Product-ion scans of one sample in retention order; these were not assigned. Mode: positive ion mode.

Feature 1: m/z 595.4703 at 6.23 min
- 171.0653 | 23;
- 192.1157 | 25;
- 214.1162 | 22;
- 228.1323 | 25;
- 235.1315 | 23;
- 303.1937 | 30;
- 315.1915 | 100;
- 317.1153 | 95;
- 317.1952 | 32;
- 318.1251 | 24;
- 388.8594 | 27;
- 447.5393 | 22;
- 487.2404 | 25;
- 593.2672 | 25

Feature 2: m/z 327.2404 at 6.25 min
- 95.0502 | 56;
- 156.1405 | 58;
- 202.1342 | 57;
- 206.1690 | 61;
- 238.0793 | 76;
- 262.0809 | 75;
- 264.8783 | 60;
- 275.1985 | 58;
- 278.1080 | 61;
- 287.1430 | 61;
- 287.9707 | 65;
- 288.1396 | 100;
- 302.9208 | 62;
- 311.2588 | 60

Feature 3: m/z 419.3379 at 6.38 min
- 105.0695 | 57;
- 121.1052 | 61;
- 176.1149 | 58;
- 190.1648 | 56;
- 223.1074 | 57;
- 231.0932 | 61;
- 250.1215 | 100;
- 282.9138 | 67;
- 319.1868 | 76;
- 344.1530 | 66;
- 370.8790 | 65;
- 374.2939 | 58;
- 391.2003 | 87;
- 416.2492 | 84

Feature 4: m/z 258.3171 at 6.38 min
- 105.0698 | 69;
- 116.0155 | 63;
- 129.0699 | 67;
- 147.1138 | 64;
- 155.0803 | 64;
- 157.1066 | 100;
- 169.9971 | 58;
- 178.1728 | 60;
- 197.9207 | 53;
- 220.0769 | 55;
- 220.8895 | 54;
- 223.0806 | 67;
- 241.2645 | 53;
- 256.2955 | 85

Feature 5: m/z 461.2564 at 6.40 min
- 214.9175 | 50;
- 215.0284 | 27;
- 234.0066 | 27;
- 260.0902 | 27;
- 280.9023 | 29;
- 320.9527 | 30;
- 326.1143 | 32;
- 344.9177 | 34;
- 349.9438 | 37;
- 351.1890 | 30;
- 365.9669 | 28;
- 441.3160 | 47;
- 459.0972 | 29;
- 459.1875 | 100

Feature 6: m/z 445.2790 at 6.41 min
- 159.0432 | 80;
- 163.0179 | 87;
- 210.1164 | 96;
- 256.8971 | 100;
- 301.0807 | 87;
- 308.8966 | 93;
- 360.9136 | 89;
- 365.1527 | 100;
- 376.2253 | 84;
- 385.1868 | 89;
- 416.2086 | 84;
- 416.8463 | 82;
- 435.6542 | 87;
- 443.2802 | 84

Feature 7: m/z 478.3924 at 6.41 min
- 174.1371 | 38;
- 179.0132 | 32;
- 185.1300 | 39;
- 329.1652 | 34;
- 378.0068 | 33;
- 383.1897 | 34;
- 390.2101 | 33;
- 391.2255 | 34;
- 401.1432 | 35;
- 420.1846 | 35;
- 434.2535 | 100;
- 438.9459 | 33;
- 449.2772 | 62;
- 476.3244 | 37

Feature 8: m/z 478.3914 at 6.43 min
- 172.1207 | 50;
- 291.1056 | 47;
- 334.6610 | 53;
- 364.8214 | 46;
- 366.2254 | 42;
- 371.1277 | 42;
- 373.1009 | 42;
- 377.2638 | 43;
- 419.0182 | 40;
- 434.2581 | 100;
- 435.4543 | 40;
- 437.1960 | 43;
- 448.2744 | 42;
- 449.2837 | 50

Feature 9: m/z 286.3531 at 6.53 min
- 142.0172 | 41;
- 197.1317 | 48;
- 209.1910 | 42;
- 213.1064 | 43;
- 215.0922 | 63;
- 220.9384 | 76;
- 235.0898 | 42;
- 243.9235 | 50;
- 250.9635 | 50;
- 266.1324 | 43;
- 268.2598 | 47;
- 268.2943 | 69;
- 269.1667 | 49;
- 284.2983 | 100

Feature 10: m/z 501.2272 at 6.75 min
- 116.0520 | 51;
- 117.0601 | 45;
- 172.1160 | 84;
- 226.9499 | 100;
- 229.9718 | 68;
- 241.9619 | 43;
- 242.7934 | 34;
- 282.0399 | 90;
- 308.1688 | 34;
- 430.0682 | 35;
- 431.0654 | 36;
- 431.6954 | 35;
- 455.1600 | 75;
- 457.1677 | 35

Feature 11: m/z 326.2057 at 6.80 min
- 109.0622 | 80;
- 116.0518 | 66;
- 153.0251 | 66;
- 158.9250 | 70;
- 277.0032 | 76;
- 278.1537 | 77;
- 279.3299 | 79;
- 284.0324 | 89;
- 285.0059 | 75;
- 285.2805 | 73;
- 287.3116 | 72;
- 292.1489 | 69;
- 293.2098 | 87;
- 302.0445 | 100

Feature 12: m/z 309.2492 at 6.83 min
- 173.1269 | 72;
- 175.9505 | 68;
- 176.0772 | 59;
- 179.1031 | 52;
- 181.0632 | 65;
- 188.0187 | 65;
- 200.1125 | 79;
- 215.8191 | 49;
- 221.1530 | 100;
- 232.8867 | 52;
- 259.0856 | 79;
- 286.9301 | 52;
- 307.1840 | 62;
- 307.2209 | 55

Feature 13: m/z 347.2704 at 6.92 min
- 157.0487 | 31;
- 163.8442 | 35;
- 175.1490 | 37;
- 185.1347 | 34;
- 186.9234 | 28;
- 209.0842 | 29;
- 242.0340 | 38;
- 249.0909 | 34;
- 270.3185 | 60;
- 296.7171 | 34;
- 316.2840 | 33;
- 328.2765 | 30;
- 345.1987 | 100;
- 345.2300 | 48

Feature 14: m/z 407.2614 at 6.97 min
- 105.0348 | 95;
- 146.0673 | 71;
- 188.0460 | 65;
- 247.0503 | 70;
- 288.7296 | 76;
- 288.9292 | 61;
- 303.1334 | 86;
- 308.1404 | 74;
- 341.1212 | 69;
- 387.0232 | 62;
- 389.1951 | 79;
- 404.1885 | 61;
- 404.2563 | 71;
- 405.2517 | 100

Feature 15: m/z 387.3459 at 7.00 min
- 186.1228 | 24;
- 205.0095 | 20;
- 234.0905 | 100;
- 235.0972 | 36;
- 236.0973 | 15;
- 309.1766 | 22;
- 324.1452 | 18;
- 331.1129 | 15;
- 341.1223 | 68;
- 342.1224 | 33;
- 346.1224 | 15;
- 359.1294 | 38;
- 369.2757 | 18;
- 385.2856 | 21

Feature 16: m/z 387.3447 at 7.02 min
- 140.0554 | 27;
- 234.0904 | 100;
- 259.2330 | 26;
- 286.0947 | 27;
- 309.1983 | 55;
- 324.1459 | 33;
- 331.1743 | 27;
- 341.1158 | 57;
- 359.1262 | 43;
- 360.1360 | 38;
- 370.2646 | 26;
- 385.1819 | 44;
- 385.2387 | 30;
- 385.2842 | 40

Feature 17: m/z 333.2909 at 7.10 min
- 99.1161 | 55;
- 105.0285 | 70;
- 149.1306 | 63;
- 179.8761 | 68;
- 180.0710 | 66;
- 223.0617 | 70;
- 252.1243 | 63;
- 259.1751 | 66;
- 273.2230 | 66;
- 286.1147 | 70;
- 293.1794 | 100;
- 299.1693 | 82;
- 331.1234 | 81;
- 331.2131 | 58

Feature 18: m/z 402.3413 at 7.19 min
- 116.0490 | 8;
- 135.0535 | 9;
- 148.0847 | 10;
- 185.0836 | 15;
- 234.0931 | 100;
- 235.0940 | 16;
- 282.1325 | 8;
- 301.1443 | 8;
- 305.1114 | 9;
- 324.1779 | 9;
- 356.1371 | 8;
- 369.1005 | 10;
- 399.2049 | 8;
- 399.3139 | 11

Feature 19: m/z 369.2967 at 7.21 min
- 60.8912 | 8;
- 116.0488 | 8;
- 124.9516 | 10;
- 172.1126 | 31;
- 220.1581 | 8;
- 252.8732 | 9;
- 282.0440 | 14;
- 285.0279 | 8;
- 300.0491 | 26;
- 326.6657 | 8;
- 328.0276 | 100;
- 329.0291 | 25;
- 330.0237 | 75;
- 331.0244 | 26

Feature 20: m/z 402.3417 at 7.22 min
- 172.1273 | 8;
- 184.0307 | 8;
- 216.0491 | 11;
- 234.0890 | 100;
- 235.0912 | 8;
- 236.0885 | 8;
- 250.1208 | 10;
- 270.2368 | 9;
- 324.1308 | 8;
- 325.1562 | 8;
- 326.2696 | 9;
- 366.0704 | 8;
- 380.1850 | 10;
- 400.3181 | 8

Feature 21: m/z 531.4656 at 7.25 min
- 105.0364 | 47;
- 219.0963 | 31;
- 222.1171 | 31;
- 259.1136 | 33;
- 265.9362 | 30;
- 293.0765 | 39;
- 314.2794 | 36;
- 328.0262 | 36;
- 352.8958 | 34;
- 387.3351 | 31;
- 394.2352 | 30;
- 405.2401 | 40;
- 487.1617 | 34;
- 529.2978 | 100

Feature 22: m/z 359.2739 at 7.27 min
- 119.0459 | 25;
- 135.0813 | 31;
- 172.0302 | 28;
- 172.1198 | 30;
- 288.9175 | 28;
- 293.2308 | 27;
- 300.2299 | 29;
- 313.9727 | 35;
- 337.1650 | 31;
- 342.2154 | 34;
- 346.1658 | 26;
- 356.2837 | 25;
- 357.1443 | 26;
- 357.2345 | 100

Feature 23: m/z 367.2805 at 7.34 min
- 259.0946 | 57;
- 286.3196 | 46;
- 293.2005 | 58;
- 307.1964 | 66;
- 311.8887 | 46;
- 324.0275 | 51;
- 325.2109 | 66;
- 326.2180 | 46;
- 328.0275 | 75;
- 330.0198 | 70;
- 355.7467 | 51;
- 361.7132 | 46;
- 365.1275 | 100;
- 365.2885 | 51

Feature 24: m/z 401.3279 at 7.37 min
- 45.0728 | 7;
- 101.0411 | 7;
- 186.1271 | 13;
- 206.0732 | 6;
- 234.0920 | 100;
- 235.0935 | 16;
- 236.0868 | 9;
- 274.0851 | 7;
- 311.2847 | 7;
- 323.1649 | 7;
- 369.2303 | 6;
- 382.1897 | 7;
- 399.1998 | 10;
- 399.3042 | 13

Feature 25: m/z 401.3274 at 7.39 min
- 157.0431 | 10;
- 185.1178 | 16;
- 186.1263 | 14;
- 234.0913 | 100;
- 235.0922 | 14;
- 236.0872 | 19;
- 293.1890 | 15;
- 334.2425 | 10;
- 358.1188 | 10;
- 359.0081 | 11;
- 359.2090 | 11;
- 359.2334 | 11;
- 369.2762 | 11;
- 399.3111 | 34

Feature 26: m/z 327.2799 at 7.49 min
- 63.8949 | 57;
- 121.1000 | 57;
- 131.1142 | 56;
- 137.0987 | 61;
- 158.1024 | 58;
- 172.1158 | 55;
- 227.1338 | 65;
- 236.0888 | 81;
- 262.9140 | 57;
- 286.2522 | 58;
- 296.7539 | 65;
- 301.9218 | 62;
- 302.1639 | 55;
- 325.2141 | 100

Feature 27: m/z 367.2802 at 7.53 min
- 131.9656 | 8;
- 172.1120 | 12;
- 218.0944 | 9;
- 267.1581 | 8;
- 275.0315 | 7;
- 325.2102 | 13;
- 326.9537 | 8;
- 327.2276 | 100;
- 328.2322 | 55;
- 329.2410 | 12;
- 335.6540 | 8;
- 337.8890 | 7;
- 345.2393 | 15;
- 346.2474 | 10

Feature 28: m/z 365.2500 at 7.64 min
- 100.9993 | 3;
- 132.9851 | 3;
- 158.9597 | 8;
- 226.9506 | 5;
- 271.8598 | 3;
- 324.6591 | 3;
- 325.2141 | 100;
- 326.2148 | 19;
- 327.2319 | 5;
- 334.1704 | 3;
- 343.2228 | 41;
- 344.2230 | 6;
- 363.2544 | 5;
- 365.2487 | 5

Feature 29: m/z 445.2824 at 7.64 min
- 170.9577 | 4;
- 181.1167 | 5;
- 217.1249 | 4;
- 256.1280 | 5;
- 325.1864 | 5;
- 365.1965 | 11;
- 400.0900 | 4;
- 426.2336 | 5;
- 427.2051 | 100;
- 427.4135 | 5;
- 428.2073 | 32;
- 428.2779 | 4;
- 429.2067 | 7;
- 443.2029 | 5

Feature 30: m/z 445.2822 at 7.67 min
- 82.0311 | 8;
- 200.0277 | 7;
- 203.1470 | 8;
- 266.8980 | 6;
- 267.0964 | 7;
- 272.1612 | 7;
- 333.1250 | 7;
- 365.1818 | 8;
- 384.1697 | 8;
- 420.1862 | 7;
- 427.2032 | 100;
- 427.3058 | 7;
- 428.2072 | 25;
- 429.2150 | 7

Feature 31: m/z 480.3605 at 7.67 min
- 101.0771 | 69;
- 141.0555 | 67;
- 146.1057 | 80;
- 158.0675 | 65;
- 165.1250 | 65;
- 171.0772 | 91;
- 177.0976 | 69;
- 218.1080 | 96;
- 341.2408 | 100;
- 365.1924 | 76;
- 377.8150 | 80;
- 404.9081 | 84;
- 469.3245 | 76;
- 478.5130 | 87

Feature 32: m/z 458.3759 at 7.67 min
- 164.1420 | 11;
- 173.0567 | 15;
- 174.0547 | 11;
- 197.1001 | 10;
- 226.0904 | 11;
- 251.1073 | 27;
- 252.1101 | 19;
- 308.1188 | 10;
- 329.1530 | 100;
- 330.1573 | 32;
- 390.7033 | 11;
- 422.2037 | 10;
- 443.1748 | 71;
- 444.1796 | 10

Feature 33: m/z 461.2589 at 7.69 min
- 123.0789 | 11;
- 156.1566 | 13;
- 226.0971 | 13;
- 251.1066 | 24;
- 253.1104 | 13;
- 289.0977 | 11;
- 329.1535 | 38;
- 330.1554 | 21;
- 331.1634 | 15;
- 355.0562 | 10;
- 443.1738 | 56;
- 444.1768 | 28;
- 458.3031 | 100;
- 459.3056 | 47

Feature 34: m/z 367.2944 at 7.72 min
- 157.1404 | 20;
- 228.8283 | 23;
- 282.8984 | 20;
- 286.3059 | 22;
- 324.3211 | 20;
- 325.2107 | 100;
- 326.2215 | 38;
- 327.2331 | 52;
- 328.2316 | 33;
- 333.1790 | 20;
- 343.2212 | 20;
- 358.6651 | 30;
- 365.1926 | 96;
- 365.2566 | 20

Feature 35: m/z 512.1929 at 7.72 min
- 173.8734 | 25;
- 223.0196 | 22;
- 291.9568 | 26;
- 318.1672 | 25;
- 347.0399 | 25;
- 375.9486 | 23;
- 396.0575 | 36;
- 414.0720 | 100;
- 415.0640 | 26;
- 415.1832 | 25;
- 449.1949 | 39;
- 452.8261 | 24;
- 464.0276 | 28;
- 468.1678 | 24

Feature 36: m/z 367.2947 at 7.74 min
- 161.0610 | 37;
- 173.0267 | 38;
- 227.1484 | 41;
- 242.2744 | 35;
- 256.9238 | 43;
- 282.3127 | 46;
- 323.2108 | 39;
- 325.2115 | 79;
- 327.2314 | 100;
- 341.6813 | 57;
- 344.2278 | 36;
- 345.2379 | 44;
- 365.1459 | 41;
- 365.1925 | 71

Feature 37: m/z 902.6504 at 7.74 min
- 135.0788 | 4;
- 158.9691 | 4;
- 231.0974 | 4;
- 249.1368 | 4;
- 288.1471 | 4;
- 352.8993 | 6;
- 427.2048 | 8;
- 445.2103 | 7;
- 447.2310 | 4;
- 480.2844 | 100;
- 481.2016 | 6;
- 481.2908 | 34;
- 482.2908 | 18;
- 632.8422 | 5

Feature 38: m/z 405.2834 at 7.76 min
- 105.0687 | 17;
- 106.0749 | 10;
- 171.0784 | 8;
- 249.1285 | 23;
- 250.1312 | 10;
- 295.2301 | 9;
- 307.2223 | 19;
- 327.1738 | 100;
- 328.1752 | 37;
- 333.1753 | 9;
- 365.1932 | 10;
- 367.2419 | 10;
- 394.7410 | 9;
- 403.2578 | 10

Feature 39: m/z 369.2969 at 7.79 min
- 118.0469 | 17;
- 167.9961 | 17;
- 187.0778 | 17;
- 259.2321 | 23;
- 307.2283 | 18;
- 325.7706 | 18;
- 328.2320 | 44;
- 344.2429 | 19;
- 344.9041 | 18;
- 349.2046 | 19;
- 350.2652 | 17;
- 367.1633 | 19;
- 367.2411 | 100;
- 367.2786 | 44

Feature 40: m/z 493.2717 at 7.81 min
- 137.0987 | 12;
- 200.8728 | 10;
- 242.1261 | 10;
- 243.0715 | 10;
- 244.0778 | 18;
- 272.1038 | 100;
- 273.1093 | 62;
- 304.1146 | 11;
- 380.1896 | 10;
- 383.7171 | 10;
- 414.3530 | 11;
- 448.5173 | 11;
- 475.2100 | 10;
- 491.2809 | 13

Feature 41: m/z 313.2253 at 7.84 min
- 74.9885 | 65;
- 78.0944 | 80;
- 107.9691 | 89;
- 180.1000 | 76;
- 188.1710 | 85;
- 201.0562 | 74;
- 228.1035 | 70;
- 232.8922 | 68;
- 239.1072 | 67;
- 243.0684 | 65;
- 255.3190 | 91;
- 272.2891 | 67;
- 274.1476 | 100;
- 311.1629 | 92

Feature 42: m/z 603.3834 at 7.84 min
- 105.0753 | 5;
- 133.0949 | 4;
- 139.0864 | 5;
- 149.0623 | 4;
- 187.0888 | 4;
- 218.0990 | 4;
- 313.0988 | 5;
- 313.1767 | 100;
- 314.1805 | 32;
- 317.2323 | 4;
- 331.1917 | 5;
- 444.8246 | 4;
- 600.3459 | 4;
- 601.2938 | 5

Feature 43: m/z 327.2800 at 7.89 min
- 121.0210 | 54;
- 151.1099 | 75;
- 159.0845 | 52;
- 172.0049 | 70;
- 209.0487 | 54;
- 217.0155 | 53;
- 239.1437 | 58;
- 240.0432 | 51;
- 250.1524 | 65;
- 285.1854 | 63;
- 291.1478 | 73;
- 301.9905 | 70;
- 309.2229 | 57;
- 325.2145 | 100

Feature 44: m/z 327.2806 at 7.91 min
- 144.0798 | 41;
- 156.1364 | 34;
- 215.1287 | 41;
- 227.0313 | 34;
- 232.9281 | 41;
- 251.1100 | 41;
- 261.1577 | 44;
- 280.2299 | 35;
- 282.1408 | 53;
- 286.3067 | 67;
- 291.1442 | 40;
- 296.1707 | 42;
- 325.1597 | 45;
- 325.2139 | 100

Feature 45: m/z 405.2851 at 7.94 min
- 105.0690 | 13;
- 179.0804 | 14;
- 181.0997 | 12;
- 207.0810 | 18;
- 221.0965 | 21;
- 249.1265 | 100;
- 250.1231 | 19;
- 251.1306 | 15;
- 280.0950 | 14;
- 307.2220 | 42;
- 327.1732 | 80;
- 327.2276 | 14;
- 328.1740 | 11;
- 403.1974 | 13

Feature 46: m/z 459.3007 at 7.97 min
- 107.0486 | 64;
- 107.1206 | 56;
- 133.1037 | 65;
- 173.0500 | 64;
- 203.1122 | 56;
- 208.9880 | 57;
- 244.9328 | 56;
- 245.0979 | 64;
- 254.0448 | 60;
- 401.3626 | 63;
- 402.6913 | 63;
- 427.1929 | 86;
- 457.3498 | 100;
- 459.3029 | 68

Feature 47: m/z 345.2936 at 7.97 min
- 134.1020 | 39;
- 141.1235 | 43;
- 161.0539 | 100;
- 210.9980 | 38;
- 239.2357 | 38;
- 280.1431 | 36;
- 287.2314 | 46;
- 289.1271 | 46;
- 290.0720 | 36;
- 301.0295 | 47;
- 305.2565 | 53;
- 327.2333 | 39;
- 343.1390 | 36;
- 343.2201 | 38

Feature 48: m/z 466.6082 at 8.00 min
- 145.0247 | 88;
- 156.1363 | 72;
- 161.0632 | 85;
- 189.1572 | 78;
- 220.0688 | 58;
- 251.1286 | 63;
- 263.1293 | 85;
- 272.1404 | 78;
- 331.1869 | 65;
- 369.1452 | 58;
- 379.7113 | 100;
- 401.1552 | 63;
- 446.1756 | 68;
- 452.3127 | 65

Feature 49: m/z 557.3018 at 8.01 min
- 172.1154 | 100;
- 174.1097 | 27;
- 226.9484 | 29;
- 260.0970 | 23;
- 268.0227 | 22;
- 315.2950 | 22;
- 356.9071 | 30;
- 446.0701 | 24;
- 496.9950 | 26;
- 514.1526 | 27;
- 516.1671 | 25;
- 554.3650 | 23;
- 555.2679 | 25;
- 555.3313 | 71

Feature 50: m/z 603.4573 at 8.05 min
- 105.0705 | 8;
- 157.0576 | 8;
- 161.0985 | 8;
- 204.0860 | 9;
- 250.0983 | 9;
- 262.9226 | 7;
- 290.0514 | 8;
- 301.0396 | 8;
- 313.1758 | 100;
- 314.1781 | 35;
- 486.0319 | 8;
- 524.2891 | 7;
- 571.3018 | 7;
- 601.3094 | 14

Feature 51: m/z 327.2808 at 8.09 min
- 116.0508 | 57;
- 205.7753 | 57;
- 241.1261 | 52;
- 253.1034 | 54;
- 255.1368 | 54;
- 259.9463 | 58;
- 264.1276 | 63;
- 278.0616 | 52;
- 279.2176 | 54;
- 282.1582 | 63;
- 286.3095 | 100;
- 303.1494 | 86;
- 310.3115 | 53;
- 323.0276 | 69

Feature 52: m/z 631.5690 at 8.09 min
- 327.2285 | 100;
- 328.2302 | 23;
- 329.2330 | 3;
- 343.2029 | 2;
- 345.2391 | 19;
- 346.2441 | 7;
- 362.9260 | 2;
- 368.2485 | 2;
- 430.9115 | 2

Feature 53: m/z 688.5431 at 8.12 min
- 272.0685 | 4;
- 327.2284 | 14;
- 328.2312 | 4;
- 345.2395 | 2;
- 384.1925 | 100;
- 385.1949 | 35;
- 386.1989 | 4;
- 402.2026 | 3;
- 562.2836 | 3

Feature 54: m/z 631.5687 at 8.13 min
- 225.1132 | 8;
- 226.9532 | 9;
- 228.2258 | 10;
- 272.2890 | 17;
- 327.1505 | 10;
- 327.2273 | 100;
- 328.1483 | 9;
- 328.2279 | 24;
- 384.1942 | 13;
- 407.3691 | 8;
- 427.7075 | 9;
- 430.9195 | 9;
- 491.3245 | 8;
- 629.3694 | 9

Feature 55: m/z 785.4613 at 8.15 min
- 207.9825 | 2;
- 312.0078 | 5;
- 314.0117 | 2;
- 330.0179 | 10;
- 332.0164 | 7;
- 384.1935 | 21;
- 385.1969 | 5;
- 424.2601 | 4;
- 424.8992 | 2;
- 425.2635 | 3;
- 428.2050 | 3;
- 429.2187 | 100;
- 430.2205 | 11

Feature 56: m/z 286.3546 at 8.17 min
- 124.0100 | 67;
- 135.1181 | 66;
- 141.1308 | 76;
- 160.1128 | 64;
- 165.1297 | 66;
- 177.1608 | 64;
- 179.1769 | 61;
- 189.1328 | 61;
- 189.1658 | 100;
- 206.1156 | 58;
- 232.1026 | 79;
- 268.2907 | 54;
- 284.2843 | 96;
- 284.3375 | 55

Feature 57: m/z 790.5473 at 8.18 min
- 330.0136 | 2;
- 384.1931 | 32;
- 385.1997 | 4;
- 407.6508 | 2;
- 427.2390 | 3;
- 429.2187 | 100;
- 430.2211 | 32;
- 430.9110 | 3;
- 431.2261 | 8;
- 431.8502 | 2;
- 787.3177 | 2

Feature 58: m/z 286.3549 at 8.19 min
- 90.9523 | 66;
- 90.9750 | 54;
- 95.0493 | 54;
- 133.0717 | 55;
- 134.1022 | 71;
- 165.1655 | 51;
- 189.1656 | 100;
- 207.1740 | 80;
- 220.9312 | 47;
- 232.0986 | 72;
- 266.0430 | 60;
- 274.0417 | 53;
- 284.2116 | 55;
- 284.2926 | 48

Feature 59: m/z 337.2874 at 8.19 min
- 97.0974 | 73;
- 137.1404 | 70;
- 162.1006 | 72;
- 182.9848 | 68;
- 189.0589 | 68;
- 227.0876 | 77;
- 232.1059 | 100;
- 261.2222 | 78;
- 294.9290 | 75;
- 313.2215 | 65;
- 320.2908 | 67;
- 322.3169 | 72;
- 335.2168 | 90;
- 335.2673 | 70

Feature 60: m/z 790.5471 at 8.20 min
- 158.9684 | 3;
- 342.7783 | 4;
- 370.1482 | 4;
- 384.1936 | 22;
- 385.1988 | 8;
- 391.8833 | 4;
- 403.2084 | 4;
- 427.0900 | 4;
- 429.2194 | 100;
- 430.2199 | 39;
- 431.2269 | 9;
- 438.2046 | 4;
- 754.0788 | 4;
- 786.3359 | 6

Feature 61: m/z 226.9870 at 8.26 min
- 92.0562 | 5;
- 97.9954 | 5;
- 105.0723 | 6;
- 117.9363 | 5;
- 145.9295 | 5;
- 147.0791 | 100;
- 148.0826 | 13;
- 158.9638 | 7;
- 184.0223 | 5;
- 186.1122 | 5;
- 192.0942 | 5;
- 203.1291 | 5;
- 218.0012 | 5;
- 225.1266 | 26

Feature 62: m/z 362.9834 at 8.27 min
- 105.0310 | 8;
- 177.1233 | 9;
- 204.0779 | 33;
- 226.9501 | 25;
- 232.0744 | 100;
- 233.0793 | 22;
- 246.8580 | 9;
- 247.2083 | 9;
- 250.0850 | 100;
- 251.0885 | 33;
- 324.0709 | 12;
- 359.7993 | 8;
- 360.1831 | 8;
- 361.2401 | 8

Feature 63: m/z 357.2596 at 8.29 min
- 69.9091 | 32;
- 192.0775 | 36;
- 220.9315 | 100;
- 245.1474 | 33;
- 250.0952 | 33;
- 254.0444 | 32;
- 260.1484 | 36;
- 273.0404 | 35;
- 288.9287 | 74;
- 312.1510 | 35;
- 324.1730 | 41;
- 335.7326 | 40;
- 355.2176 | 50;
- 355.2818 | 45

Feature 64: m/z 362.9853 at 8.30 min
- 104.0573 | 10;
- 116.0528 | 15;
- 158.9762 | 9;
- 204.0818 | 17;
- 206.0922 | 10;
- 226.9516 | 19;
- 231.1845 | 9;
- 232.0756 | 76;
- 250.0861 | 100;
- 251.0879 | 14;
- 269.0989 | 10;
- 273.1128 | 10;
- 323.2135 | 9;
- 331.1250 | 10

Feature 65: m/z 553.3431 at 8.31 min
- 160.9015 | 75;
- 187.1017 | 75;
- 226.9469 | 56;
- 271.0481 | 54;
- 311.3008 | 58;
- 314.1301 | 65;
- 390.2217 | 58;
- 391.2067 | 57;
- 419.1809 | 59;
- 429.2188 | 59;
- 439.1581 | 56;
- 550.3467 | 56;
- 551.3120 | 58;
- 551.3671 | 100

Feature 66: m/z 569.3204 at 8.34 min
- 226.9493 | 100;
- 235.1045 | 45;
- 294.9331 | 80;
- 301.1572 | 54;
- 349.8213 | 60;
- 362.9255 | 63;
- 375.8203 | 55;
- 426.2129 | 47;
- 446.1925 | 46;
- 455.1995 | 45;
- 462.2021 | 46;
- 493.0418 | 58;
- 535.6232 | 48;
- 569.3275 | 55

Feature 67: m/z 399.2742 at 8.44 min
- 138.0785 | 64;
- 147.1194 | 60;
- 149.0592 | 76;
- 156.1411 | 90;
- 191.0667 | 61;
- 230.9032 | 63;
- 244.0923 | 67;
- 279.0745 | 63;
- 279.1144 | 81;
- 314.9277 | 70;
- 335.1205 | 63;
- 357.1990 | 100;
- 383.9299 | 71;
- 397.3217 | 61

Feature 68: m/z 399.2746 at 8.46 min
- 156.1358 | 100;
- 335.1163 | 59;
- 357.2012 | 57

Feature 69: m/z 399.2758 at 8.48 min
- 156.1365 | 100;
- 243.0706 | 59

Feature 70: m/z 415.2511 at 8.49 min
- 116.0527 | 54;
- 172.1166 | 74;
- 173.1176 | 63;
- 203.0124 | 58;
- 259.2469 | 72;
- 289.0452 | 100;
- 300.9217 | 67;
- 329.1468 | 56;
- 344.9468 | 68;
- 371.1991 | 56;
- 374.0802 | 86;
- 377.0820 | 58;
- 412.7437 | 64;
- 413.2768 | 89

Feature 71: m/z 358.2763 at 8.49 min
- 97.0088 | 18;
- 113.8551 | 21;
- 152.0522 | 19;
- 164.0522 | 40;
- 170.1092 | 18;
- 178.0668 | 100;
- 179.0741 | 48;
- 220.9349 | 31;
- 231.1086 | 21;
- 251.1218 | 17;
- 253.0111 | 18;
- 315.2382 | 23;
- 325.1940 | 23;
- 326.1927 | 37

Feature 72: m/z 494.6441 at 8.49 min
- 150.0983 | 21;
- 175.1528 | 22;
- 217.1584 | 21;
- 226.9471 | 43;
- 280.1257 | 19;
- 284.1301 | 23;
- 288.9164 | 20;
- 300.1385 | 19;
- 356.9107 | 19;
- 385.2017 | 23;
- 399.2110 | 100;
- 400.2111 | 28;
- 436.3512 | 19;
- 489.6749 | 18

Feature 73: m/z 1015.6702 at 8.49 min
- 196.7833 | 2;
- 399.2098 | 100;
- 400.2137 | 28;
- 401.2050 | 13

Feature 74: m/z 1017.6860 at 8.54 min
- 226.9513 | 9;
- 353.2162 | 5;
- 359.7879 | 6;
- 386.3006 | 5;
- 399.2090 | 100;
- 400.2137 | 26;
- 401.2122 | 13;
- 472.8944 | 5;
- 475.3036 | 5;
- 609.3733 | 6;
- 655.3702 | 5;
- 658.2721 | 5;
- 956.0901 | 5;
- 982.6324 | 5

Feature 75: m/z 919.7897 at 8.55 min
- 135.0021 | 42;
- 226.9496 | 100;
- 233.8671 | 40;
- 244.1235 | 44;
- 288.2883 | 45;
- 295.2021 | 93;
- 297.2363 | 40;
- 311.2552 | 42;
- 368.9767 | 42;
- 399.2124 | 62;
- 654.4077 | 50;
- 702.3984 | 42;
- 790.0159 | 48;
- 866.7859 | 41

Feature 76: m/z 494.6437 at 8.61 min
- 158.9650 | 52;
- 179.1098 | 42;
- 220.9285 | 40;
- 226.9508 | 72;
- 254.1428 | 44;
- 288.9196 | 100;
- 321.1703 | 43;
- 376.7888 | 56;
- 381.2830 | 60;
- 399.2086 | 61;
- 409.7055 | 49;
- 428.1803 | 44;
- 430.8528 | 51;
- 492.2848 | 59

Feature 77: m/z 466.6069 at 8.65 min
- 206.0324 | 42;
- 219.1134 | 41;
- 239.1525 | 40;
- 242.2864 | 43;
- 267.1766 | 40;
- 277.8727 | 42;
- 285.9281 | 43;
- 399.2089 | 100;
- 406.4778 | 41;
- 409.1743 | 42;
- 421.7483 | 45;
- 421.8709 | 42;
- 425.1512 | 64;
- 463.2652 | 44

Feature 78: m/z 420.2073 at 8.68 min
- 121.9553 | 65;
- 136.0704 | 73;
- 146.1006 | 65;
- 161.9984 | 65;
- 211.0547 | 100;
- 211.9561 | 69;
- 238.9867 | 67;
- 239.1113 | 72;
- 241.0597 | 65;
- 253.0089 | 73;
- 259.0076 | 83;
- 261.0054 | 77;
- 287.0063 | 72;
- 318.1666 | 93

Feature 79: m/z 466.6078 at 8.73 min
- 87.9540 | 74;
- 145.0991 | 69;
- 193.1190 | 61;
- 227.1798 | 60;
- 242.2834 | 72;
- 250.0829 | 67;
- 282.1523 | 58;
- 339.1181 | 64;
- 351.2040 | 68;
- 399.2035 | 100;
- 411.2019 | 64;
- 425.2437 | 67;
- 430.5107 | 82;
- 444.2192 | 63

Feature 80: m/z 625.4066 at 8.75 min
- 105.0689 | 60;
- 124.0831 | 62;
- 153.0708 | 63;
- 216.9422 | 63;
- 220.9350 | 100;
- 288.9166 | 89;
- 311.3050 | 60;
- 339.1367 | 70;
- 348.6651 | 81;
- 491.3250 | 64;
- 541.9984 | 68;
- 546.7435 | 74;
- 590.3810 | 62;
- 622.7891 | 63

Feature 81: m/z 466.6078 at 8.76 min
- 105.0730 | 57;
- 141.0125 | 55;
- 160.9978 | 48;
- 207.0308 | 48;
- 242.2774 | 58;
- 262.9199 | 56;
- 315.1721 | 55;
- 327.9360 | 56;
- 399.2186 | 100;
- 430.2964 | 66;
- 443.0166 | 54;
- 444.0266 | 58;
- 454.8689 | 47;
- 464.2307 | 49

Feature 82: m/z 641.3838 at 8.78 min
- 105.0669 | 40;
- 158.9604 | 41;
- 159.9768 | 40;
- 226.9490 | 41;
- 341.2068 | 43;
- 348.1562 | 42;
- 405.1475 | 47;
- 415.4179 | 45;
- 514.3542 | 42;
- 587.3051 | 41;
- 614.3463 | 46;
- 639.2700 | 87;
- 639.3810 | 46;
- 639.4200 | 100

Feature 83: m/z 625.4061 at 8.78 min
- 105.0698 | 63;
- 106.0709 | 61;
- 156.0918 | 54;
- 214.0181 | 53;
- 323.1663 | 60;
- 330.1488 | 83;
- 330.6535 | 100;
- 340.1343 | 58;
- 344.1613 | 54;
- 357.1587 | 55;
- 421.2097 | 73;
- 423.2419 | 69;
- 424.8980 | 54;
- 546.6087 | 58

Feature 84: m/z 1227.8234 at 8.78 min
- 161.0938 | 2;
- 226.9540 | 2;
- 228.9725 | 2;
- 288.1267 | 2;
- 550.3231 | 2;
- 573.4216 | 3;
- 624.3038 | 4;
- 625.3073 | 100;
- 626.3107 | 47;
- 627.3129 | 13;
- 1224.7062 | 2

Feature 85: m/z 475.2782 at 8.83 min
- 265.0566 | 6;
- 268.1423 | 5;
- 375.0737 | 5;
- 432.1391 | 55;
- 433.1444 | 23;
- 434.1394 | 34;
- 435.1369 | 20;
- 443.1769 | 100;
- 444.1770 | 48;
- 445.1774 | 18;
- 451.1365 | 5;
- 451.1915 | 7;
- 473.2498 | 12;
- 473.3477 | 5

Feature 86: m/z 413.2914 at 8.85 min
- 156.1388 | 67;
- 169.0187 | 70;
- 173.9359 | 76;
- 224.0902 | 73;
- 239.1711 | 66;
- 255.1402 | 66;
- 265.2188 | 80;
- 265.2415 | 71;
- 308.3483 | 67;
- 320.6751 | 73;
- 371.1635 | 100;
- 381.1863 | 80;
- 382.6953 | 73;
- 393.6891 | 69

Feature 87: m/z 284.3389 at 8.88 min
- 139.1023 | 62;
- 149.0107 | 84;
- 179.1604 | 82;
- 207.1764 | 72;
- 217.1147 | 74;
- 225.0293 | 69;
- 235.0219 | 74;
- 239.1246 | 64;
- 240.2368 | 75;
- 241.1631 | 100;
- 246.2267 | 77;
- 254.8889 | 66;
- 275.1391 | 72;
- 282.2801 | 66

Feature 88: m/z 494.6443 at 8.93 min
- 97.1052 | 48;
- 156.1413 | 46;
- 163.1130 | 59;
- 226.9531 | 100;
- 246.9051 | 52;
- 257.1500 | 46;
- 271.3126 | 51;
- 288.9222 | 92;
- 327.1758 | 46;
- 328.1917 | 49;
- 345.2509 | 54;
- 364.0321 | 57;
- 418.2941 | 48;
- 491.3069 | 47

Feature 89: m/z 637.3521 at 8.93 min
- 105.0709 | 59;
- 158.9614 | 59;
- 226.9499 | 100;
- 261.1383 | 59;
- 369.2142 | 59;
- 430.9110 | 63;
- 444.1898 | 60;
- 457.3208 | 62;
- 571.2454 | 58;
- 593.2708 | 63;
- 621.4045 | 60;
- 635.3987 | 100;
- 635.4925 | 90;
- 637.3500 | 90

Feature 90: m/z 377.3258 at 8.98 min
- 145.9437 | 75;
- 172.1136 | 60;
- 179.0883 | 43;
- 189.1622 | 42;
- 226.9479 | 50;
- 239.1582 | 45;
- 240.9032 | 67;
- 317.2445 | 100;
- 336.0870 | 80;
- 337.1631 | 41;
- 357.7292 | 43;
- 359.1723 | 40;
- 359.2100 | 49;
- 375.2426 | 40

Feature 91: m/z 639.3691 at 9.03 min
- 113.0623 | 43;
- 158.9637 | 39;
- 212.1552 | 49;
- 226.9502 | 100;
- 277.1758 | 41;
- 347.2829 | 42;
- 359.1797 | 40;
- 374.2624 | 44;
- 445.1978 | 96;
- 447.2176 | 45;
- 459.2621 | 43;
- 528.8272 | 40;
- 637.3262 | 46;
- 637.3889 | 51

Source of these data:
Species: Cyanobacteria
MS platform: maXis
Preparation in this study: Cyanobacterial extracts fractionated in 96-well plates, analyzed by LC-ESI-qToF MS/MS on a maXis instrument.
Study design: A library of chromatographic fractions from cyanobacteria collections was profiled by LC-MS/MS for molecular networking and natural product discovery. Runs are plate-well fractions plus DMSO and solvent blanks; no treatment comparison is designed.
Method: LC-ESI-qToF MS/MS, maXis
Project: Cyanobacteria
